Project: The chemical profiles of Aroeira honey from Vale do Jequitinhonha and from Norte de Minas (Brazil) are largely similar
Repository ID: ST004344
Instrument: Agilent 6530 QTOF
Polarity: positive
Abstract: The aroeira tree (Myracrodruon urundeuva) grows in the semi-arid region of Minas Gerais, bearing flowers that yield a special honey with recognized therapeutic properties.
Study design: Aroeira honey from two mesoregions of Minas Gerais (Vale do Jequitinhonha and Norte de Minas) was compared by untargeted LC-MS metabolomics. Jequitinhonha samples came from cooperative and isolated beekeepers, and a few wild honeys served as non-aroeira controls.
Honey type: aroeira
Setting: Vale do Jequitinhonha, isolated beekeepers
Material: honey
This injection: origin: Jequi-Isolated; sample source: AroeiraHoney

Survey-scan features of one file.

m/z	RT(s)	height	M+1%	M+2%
276.181	581	1.2e3	-	-
181.077	582	2.9e3	-	-
195.064	582	1.8e3	-	-
109.075	582	1.4e3	-	-
267.061	582	1.3e3	-	-
152.904	582	1.2e3	-	-
287.113	582	9.0e2	-	-
160.078	583	1.3e3	-	-
442.806	583	1.0e3	-	-
149.059	583	1.9e3	-	-
115.055	583	1.2e3	-	-
211.132	583	1.1e3	-	-
349.180	583	1.0e3	-	-
347.085	584	1.9e3	-	-
303.143	584	1.8e3	-	-
331.129	584	1.1e3	-	-
102.998	584	9.5e2	-	-
345.152	584	1.1e3	-	-
137.062	584	9.8e2	-	-
114.091	584	9.1e2	-	-
315.158	585	1.4e3	-	-
140.957	585	1.2e3	-	-
105.034	585	9.0e2	-	-
223.096	585	9.0e2	-	-
513.158	585	3.6e3	23	-
209.115	585	1.7e3	-	-
399.127	585	1.5e3	-	-
279.158	585	1.5e3	-	-
127.072	585	1.4e3	-	-
120.954	585	1.3e3	-	-
126.948	585	1.0e3	-	-
215.124	586	1.6e3	-	-
382.146	586	1.1e3	-	-
167.033	586	9.3e2	-	-
111.011	586	9.1e2	-	-
109.071	586	9.0e2	-	-
253.106	586	2.1e3	-	-
533.218	586	1.3e3	-	-
261.127	587	1.7e3	-	-
127.040	587	1.4e3	-	-
